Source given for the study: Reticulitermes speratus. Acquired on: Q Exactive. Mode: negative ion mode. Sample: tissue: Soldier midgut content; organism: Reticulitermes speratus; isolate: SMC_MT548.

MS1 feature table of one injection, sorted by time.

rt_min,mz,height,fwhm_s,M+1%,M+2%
5.74,459.8366,1.5e4,18,-,-
5.74,389.8913,1.4e4,45,-,-
5.74,472.9041,1.4e4,13,-,-
5.74,356.9224,1.2e4,19,-,-
5.77,376.8904,2.4e4,63,-,-
5.77,509.7956,1.4e4,10,-,-
5.77,310.8573,1.4e4,21,-,-
5.77,517.8311,1.4e4,25,-,-
5.77,343.1237,1.4e4,30,-,-
5.81,283.9291,1.4e4,32,-,-
5.81,300.9197,1.3e4,46,-,-
5.81,491.8229,1.2e4,14,-,-
5.83,524.8480,2.1e4,10,-,-
5.83,426.9077,1.5e4,24,-,-
5.83,327.8865,1.5e4,109,-,-
5.83,379.8772,1.2e4,16,-,-
5.85,306.9092,1.4e4,28,-,-
5.85,342.8243,1.4e4,18,-,-
5.88,364.8865,1.7e4,23,-,-
5.88,248.8995,1.5e4,23,-,-
5.88,436.9004,1.3e4,19,-,-
5.88,401.8818,1.3e4,14,-,-
5.91,404.8462,2.1e4,16,-,-
5.91,391.0308,2.0e4,42,-,-
5.91,475.8081,1.9e4,49,-,-
5.91,533.8061,1.3e4,14,-,-
5.94,462.8788,1.9e4,33,-,-
5.94,368.8990,1.6e4,21,-,-
5.94,540.8213,1.5e4,33,-,-
5.94,494.8200,1.4e4,10,-,-
5.94,492.8039,1.4e4,24,-,-
5.94,439.8134,1.3e4,12,-,-
5.97,315.8924,1.4e4,43,-,-
5.97,410.9340,1.3e4,27,-,-
6.00,342.1170,2.0e4,93,-,-
6.00,308.9267,1.9e4,204,-,-
6.00,350.9229,1.5e4,141,-,-
6.00,280.9166,1.4e4,24,-,-
6.00,386.8417,1.4e4,29,-,-
6.00,379.9354,1.2e4,14,-,-
6.04,323.0279,3.3e4,16,-,-
6.04,396.9088,2.7e4,203,-,-
6.04,368.9144,2.1e4,12,-,-
6.04,316.9468,1.4e4,11,-,-
6.04,317.8475,1.3e4,34,-,-
6.04,369.9209,1.3e4,16,-,-
6.07,323.1059,2.8e4,9,-,-
6.07,467.1135,2.4e4,7,-,-
6.07,463.0918,2.4e4,7,-,-
6.07,363.1243,1.9e4,7,-,-
6.07,418.8448,1.9e4,42,-,-
6.07,348.8901,1.9e4,26,-,-
6.07,386.9157,1.8e4,13,-,-
6.07,343.1237,1.8e4,12,-,-
6.07,417.8539,1.5e4,27,-,-
6.07,280.9825,1.4e4,99,-,-
6.07,566.7715,1.4e4,19,-,-
6.07,310.8794,1.3e4,13,-,-
6.10,385.1061,2.5e4,7,-,-
6.10,411.0771,2.5e4,9,-,-
6.10,397.8529,2.4e4,150,-,-
6.10,414.9111,2.2e4,252,-,-
6.10,294.9543,2.0e4,20,-,-
6.10,572.7895,1.9e4,17,-,-
6.12,382.8848,2.8e4,24,-,-
6.12,348.9275,2.6e4,22,-,-
6.12,391.8721,1.5e4,20,-,-
6.12,360.8800,1.3e4,27,-,-
6.15,338.8740,1.7e4,30,-,-
6.15,521.7732,1.6e4,43,-,-
6.15,232.9438,1.6e4,78,-,-
6.15,400.8569,1.5e4,31,-,-
6.19,313.8716,1.5e4,21,-,-
6.19,230.9857,1.4e4,38,-,-
6.19,398.8374,1.3e4,15,-,-
6.19,255.9556,1.3e4,18,-,-
6.21,474.8340,1.9e4,21,-,-
6.21,379.8772,1.6e4,10,-,-
6.21,430.9203,1.5e4,15,-,-
6.21,320.9073,1.3e4,58,-,-
6.21,313.2379,1.3e4,35,-,-
6.24,292.9578,1.7e4,126,-,-
6.24,337.9519,1.6e4,46,-,-
6.24,332.9211,1.3e4,113,-,-
6.28,426.9074,2.0e4,41,-,-
6.28,412.8518,1.9e4,128,-,-
6.28,296.9972,1.8e4,205,-,-
6.28,363.9036,1.5e4,21,-,-
6.31,492.8045,1.8e4,14,-,-
6.31,416.8780,1.6e4,30,-,-
6.31,387.8331,1.5e4,22,-,-
6.31,408.8937,1.4e4,20,-,-
6.31,306.9088,1.2e4,30,-,-
6.34,300.9118,2.5e4,10,-,-
6.34,501.8577,1.8e4,35,-,-
6.34,472.9040,1.7e4,17,-,-
6.34,330.9080,1.6e4,189,-,-
6.34,480.9895,1.5e4,50,-,-
6.37,392.8689,2.0e4,103,-,-
6.37,402.9381,1.6e4,7,-,-
6.37,359.9733,1.5e4,45,-,-
6.39,366.8859,1.7e4,20,-,-
6.39,304.9383,1.6e4,22,-,-
6.39,437.8459,1.4e4,12,-,-
6.39,426.8057,1.4e4,17,-,-
6.42,403.8485,1.8e4,49,-,-
6.44,318.8938,1.5e4,34,-,-
6.44,368.9146,1.4e4,15,-,-
6.44,543.7942,1.3e4,15,-,-
6.47,317.9649,2.2e4,22,-,-
6.47,385.8333,1.8e4,33,-,-
6.47,493.8194,1.6e4,69,-,-
6.47,382.9397,1.5e4,24,-,-
6.47,338.8737,1.4e4,10,-,-
6.47,278.9868,1.2e4,14,-,-
6.50,524.8476,1.9e4,129,-,-
6.50,364.8867,1.9e4,39,-,-
6.50,489.8265,1.8e4,22,-,-
6.50,321.9202,1.5e4,37,-,-
6.53,463.8516,1.2e4,14,-,-
6.56,220.9854,2.9e4,14,-,-
6.56,703.2607,1.9e4,14,-,-
6.56,296.8994,1.6e4,61,-,-
6.56,404.8467,1.6e4,20,-,-
6.56,229.9366,1.3e4,64,-,-
6.56,327.8864,1.3e4,46,-,-
6.58,521.7728,1.7e4,11,-,-
6.58,305.8601,1.5e4,54,-,-
6.58,351.8672,1.4e4,71,-,-
6.58,430.9206,1.3e4,11,-,-
6.58,457.8783,1.3e4,22,-,-
6.62,485.8393,2.5e4,28,-,-
6.62,359.8977,1.5e4,67,-,-
6.62,261.8508,1.3e4,16,-,-
6.62,241.9459,1.3e4,25,-,-
6.62,364.8761,1.2e4,18,-,-
6.65,365.1395,2.5e4,9,-,-
6.65,521.8107,2.4e4,45,-,-
6.65,353.8547,1.4e4,25,-,-
6.65,298.9637,1.4e4,60,-,-
6.65,272.9175,1.3e4,33,-,-
6.65,457.8340,1.3e4,11,-,-
6.68,309.9568,1.5e4,22,-,-
6.68,265.8504,1.4e4,121,-,-
6.71,449.8453,2.6e4,29,-,-
6.71,391.8715,2.0e4,35,-,-
6.71,317.8796,1.8e4,16,-,-
6.73,490.8063,1.4e4,9,-,-
6.73,379.8768,1.3e4,23,-,-
6.77,476.8472,2.5e4,40,-,-
6.77,445.8304,1.6e4,39,-,-
6.79,402.9380,1.6e4,32,-,-
6.79,410.9339,1.5e4,33,-,-
6.79,413.2118,1.2e4,36,-,-
6.79,308.9068,1.2e4,12,-,-
6.83,379.9354,1.7e4,64,-,-
6.83,313.8713,1.4e4,23,-,-
6.86,383.8795,1.7e4,20,-,-
6.86,232.9437,1.4e4,28,-,-
6.86,237.9297,1.4e4,17,-,-
6.86,295.0428,1.3e4,26,-,-
6.89,310.8571,2.5e4,21,-,-
6.89,430.9206,1.6e4,34,-,-
6.89,462.8789,1.6e4,30,-,-
6.91,316.9469,1.4e4,17,-,-
6.91,377.9085,1.4e4,12,-,-
6.91,273.8810,1.3e4,11,-,-
6.94,517.8318,2.2e4,107,-,-
6.94,298.9138,1.8e4,92,-,-
6.94,338.8740,1.5e4,24,-,-
6.94,345.8924,1.4e4,8,-,-
6.96,376.8902,2.2e4,71,-,-
6.96,231.8706,1.4e4,156,-,-
6.96,305.8846,1.4e4,11,-,-
6.96,241.8819,1.4e4,18,-,-
6.96,364.8866,1.4e4,9,-,-
6.99,414.9113,1.7e4,36,-,-
6.99,457.8338,1.5e4,9,-,-
6.99,295.9147,1.5e4,54,-,-
6.99,268.8737,1.5e4,22,-,-
6.99,485.8395,1.3e4,17,-,-
7.01,346.9239,1.9e4,98,-,-
7.01,380.8648,1.5e4,64,-,-
7.04,382.9393,1.7e4,51,-,-
7.04,261.8506,1.2e4,10,-,-
7.07,437.8130,2.3e4,39,-,-
7.07,254.9392,2.2e4,40,-,-
7.07,408.8930,1.5e4,14,-,-
7.07,310.8797,1.4e4,35,-,-
7.10,377.8672,1.9e4,21,-,-
7.10,475.8081,1.6e4,12,-,-
7.10,330.8854,1.6e4,27,-,-
7.10,466.8146,1.5e4,24,-,-
7.10,540.8203,1.5e4,30,-,-
7.13,358.8190,1.6e4,78,-,-
7.13,291.9108,1.3e4,36,-,-
7.13,257.9129,1.3e4,22,-,-
7.16,254.9260,2.3e4,31,-,-
7.16,318.9063,1.4e4,80,-,-
7.16,509.7954,1.4e4,14,-,-
7.19,375.8771,1.5e4,61,-,-
7.19,366.8857,1.4e4,10,-,-
7.22,480.9891,1.9e4,15,-,-
7.22,660.7098,1.8e4,11,-,-
7.22,417.2851,1.7e4,52,-,-
7.22,326.8517,1.6e4,36,-,-
7.22,421.8411,1.5e4,28,-,-
7.22,296.9128,1.2e4,32,-,-
7.25,458.8606,2.2e4,124,-,-
7.25,703.2617,1.9e4,16,-,-
7.25,348.8899,1.3e4,29,-,-
7.25,284.9498,1.2e4,26,-,-
7.25,252.9160,1.2e4,21,-,-
7.27,379.8768,1.8e4,19,-,-
7.27,294.9143,1.4e4,39,-,-
7.30,405.8635,2.2e4,10,-,-
7.30,385.8336,2.0e4,28,-,-
7.30,267.9099,1.7e4,14,-,-
7.30,343.1237,1.5e4,21,-,-
7.33,340.9060,2.1e4,120,-,-
7.33,344.8643,1.5e4,67,-,-
7.33,457.8786,1.5e4,28,-,-
7.35,453.8204,2.2e4,28,-,-
7.35,241.8821,1.3e4,23,-,-
7.39,226.9656,1.6e4,76,-,-
7.39,478.8159,1.5e4,16,-,-
7.39,273.8812,1.5e4,16,-,-
7.39,325.8532,1.4e4,18,-,-
7.39,225.9595,1.3e4,35,-,-
7.42,469.7799,2.2e4,75,-,-
7.42,550.7972,1.8e4,54,-,-
7.42,291.8744,1.7e4,26,-,-
7.42,439.8134,1.5e4,9,-,-
7.42,473.8373,1.5e4,18,-,-
7.42,305.9172,1.4e4,50,-,-
7.42,359.9731,1.3e4,27,-,-
7.42,434.1639,1.2e4,18,-,-
7.42,468.8167,1.2e4,24,-,-
7.46,330.9079,1.5e4,20,-,-
7.48,444.9097,1.5e4,64,-,-
7.51,309.9569,1.4e4,27,-,-
7.51,537.8176,1.3e4,18,-,-
7.55,523.7732,1.5e4,42,-,-
7.55,408.8932,1.2e4,34,-,-
7.55,370.9309,1.2e4,23,-,-
7.57,521.2126,1.8e4,59,-,-
7.57,459.8370,1.5e4,13,-,-
7.57,340.9156,1.4e4,16,-,-
7.57,492.8043,1.4e4,16,-,-
7.57,391.8696,1.3e4,13,-,-
7.57,284.9500,1.2e4,28,-,-
7.60,469.8296,3.4e4,99,-,-
7.60,408.8597,3.0e4,15,-,-
7.60,472.9046,1.9e4,19,-,-
7.60,498.7836,1.8e4,34,-,-
7.60,478.8504,1.7e4,31,-,-
7.60,379.8770,1.7e4,7,-,-
7.60,430.9205,1.5e4,15,-,-
7.60,400.8569,1.5e4,46,-,-
7.60,396.8373,1.4e4,17,-,-
7.60,317.8796,1.4e4,47,-,-
7.60,422.8375,1.3e4,12,-,-
7.60,257.9128,1.2e4,27,-,-
7.63,459.2723,1.9e4,8,-,-
7.63,306.9088,1.4e4,27,-,-
7.66,457.1187,3.2e4,24,-,-
7.66,371.8492,2.1e4,30,-,-
7.66,489.8271,1.9e4,47,-,-
7.66,384.8845,1.9e4,268,-,-
7.66,403.8486,1.8e4,42,-,-
7.66,315.8925,1.4e4,127,-,-
7.66,299.8820,1.3e4,37,-,-
7.68,703.2613,2.0e4,41,-,-
7.68,226.9608,1.9e4,140,-,-
7.68,368.9143,1.8e4,40,-,-
7.68,529.8028,1.6e4,14,-,-
7.68,413.2117,1.3e4,36,-,-
7.68,322.9871,1.3e4,17,-,-
7.71,437.8472,2.1e4,28,-,-
7.74,459.3319,1.8e4,36,-,-
7.74,439.8137,1.6e4,25,-,-
7.74,359.8975,1.5e4,40,-,-
7.74,368.8991,1.3e4,12,-,-
7.74,374.8457,1.2e4,24,-,-
7.74,353.8545,1.2e4,28,-,-
7.77,236.9291,2.4e4,84,-,-
7.77,356.9224,1.5e4,16,-,-
7.77,316.9471,1.5e4,26,-,-
7.80,307.8901,2.1e4,216,-,-
7.80,416.8774,1.9e4,21,-,-
7.80,417.8543,1.2e4,33,-,-
7.83,426.9076,2.1e4,166,-,-
7.83,310.8799,1.9e4,47,-,-
7.83,432.8197,1.5e4,35,-,-
7.83,321.9203,1.5e4,23,-,-
7.83,238.9962,1.4e4,17,-,-
7.85,464.8598,1.5e4,14,-,-
7.85,314.9009,1.3e4,12,-,-
7.85,255.9556,1.3e4,17,-,-
7.88,380.8995,2.3e4,208,-,-
7.88,348.8689,1.6e4,69,-,-
7.88,300.0484,1.3e4,29,-,-
7.88,317.8473,1.3e4,15,-,-
7.92,550.7974,1.9e4,24,-,-
7.92,384.8590,1.5e4,44,-,-
7.92,341.8923,1.4e4,19,-,-
7.95,476.8463,1.6e4,24,-,-
7.97,348.9133,2.7e4,254,-,-
7.97,489.8265,1.9e4,12,-,-
7.97,414.9115,1.9e4,11,-,-
7.97,364.8868,1.7e4,41,-,-
7.97,431.8780,1.7e4,12,-,-
7.97,402.9382,1.4e4,44,-,-
7.97,305.8845,1.3e4,34,-,-
7.97,230.9856,1.3e4,66,-,-
7.97,229.9366,1.3e4,98,-,-
8.00,441.1256,3.4e4,22,-,-
8.00,395.1290,2.6e4,22,-,-
8.00,447.1423,2.5e4,15,-,-
8.00,445.1473,2.3e4,19,-,-
8.00,430.8851,1.7e4,11,-,-
8.00,327.8865,1.5e4,67,-,-
8.00,237.9297,1.4e4,61,-,-
8.00,445.8310,1.4e4,17,-,-
8.00,418.8450,1.3e4,24,-,-
8.03,473.1419,2.3e4,23,-,-
8.03,409.1449,2.0e4,16,-,-
8.03,350.9231,1.7e4,27,-,-
8.03,404.8470,1.6e4,33,-,-
8.03,485.8387,1.6e4,37,-,-
8.03,411.8381,1.3e4,17,-,-
8.06,375.8773,2.0e4,42,-,-
8.06,326.1872,1.3e4,12,-,-
8.06,318.9063,1.3e4,31,-,-
8.09,660.7088,2.0e4,27,-,-
8.09,389.8912,1.5e4,15,-,-
8.09,273.8812,1.3e4,30,-,-
8.12,337.8618,2.2e4,27,-,-
8.12,358.8191,1.7e4,33,-,-
8.12,343.1238,1.7e4,21,-,-
8.12,491.8231,1.6e4,10,-,-
8.12,513.1341,1.3e4,15,-,-
8.12,260.9827,1.2e4,17,-,-
8.12,237.9072,1.2e4,18,-,-
8.14,402.9259,2.3e4,62,-,-
8.14,394.8392,1.7e4,15,-,-
8.14,380.8643,1.3e4,20,-,-
8.17,498.7835,1.5e4,37,-,-
8.17,377.8668,1.5e4,30,-,-
8.17,452.8443,1.3e4,16,-,-
8.20,226.9656,1.9e4,55,-,-
8.20,392.8685,1.9e4,13,-,-
8.20,414.8769,1.6e4,24,-,-
8.20,345.8925,1.6e4,17,-,-
8.20,330.8855,1.4e4,44,-,-
8.20,257.9128,1.4e4,26,-,-
8.23,321.9043,2.5e4,16,-,-
8.23,393.8929,2.1e4,33,-,-
8.23,344.8642,1.6e4,18,-,-
8.23,508.8733,1.3e4,11,-,-
8.26,296.9128,1.4e4,35,-,-
8.26,459.8376,1.4e4,12,-,-
8.26,268.8736,1.3e4,22,-,-
8.26,351.9041,1.2e4,10,-,-
8.28,417.2851,2.3e4,32,-,-
8.28,270.9001,1.5e4,37,-,-
8.28,317.8799,1.5e4,36,-,-
8.31,295.9151,1.7e4,107,-,-
8.31,359.8981,1.5e4,15,-,-
8.31,317.8472,1.3e4,16,-,-
8.31,351.8670,1.3e4,13,-,-
8.33,342.8242,2.1e4,81,-,-
8.33,374.8456,1.4e4,20,-,-
8.33,354.9571,1.4e4,55,-,-
8.36,383.8798,1.9e4,65,-,-
8.36,491.8239,1.4e4,11,-,-
8.36,377.9084,1.3e4,21,-,-
8.39,231.8706,1.5e4,35,-,-
8.39,298.9137,1.4e4,75,-,-
8.39,277.1808,1.4e4,7,-,-
8.42,483.2356,3.1e4,11,-,-
8.42,453.8204,2.0e4,11,-,-
8.42,406.9027,1.2e4,32,-,-
8.44,416.8781,1.6e4,43,-,-
8.47,521.8442,2.3e4,91,-,-
8.47,236.9997,1.7e4,120,-,-
8.47,284.9500,1.2e4,10,-,-
8.50,660.7092,3.3e4,14,-,-
8.50,521.8110,2.3e4,38,-,-
8.50,478.8498,2.2e4,26,-,-
8.50,540.8207,1.6e4,16,-,-
8.50,493.8187,1.6e4,22,-,-
8.50,382.9395,1.6e4,10,-,-
8.50,405.8632,1.5e4,25,-,-
8.50,307.9367,1.3e4,25,-,-
8.50,351.8671,1.3e4,14,-,-
8.50,408.8936,1.3e4,16,-,-
8.50,432.8198,1.2e4,12,-,-
8.53,328.8847,2.9e4,43,-,-
8.53,337.9520,1.8e4,139,-,-
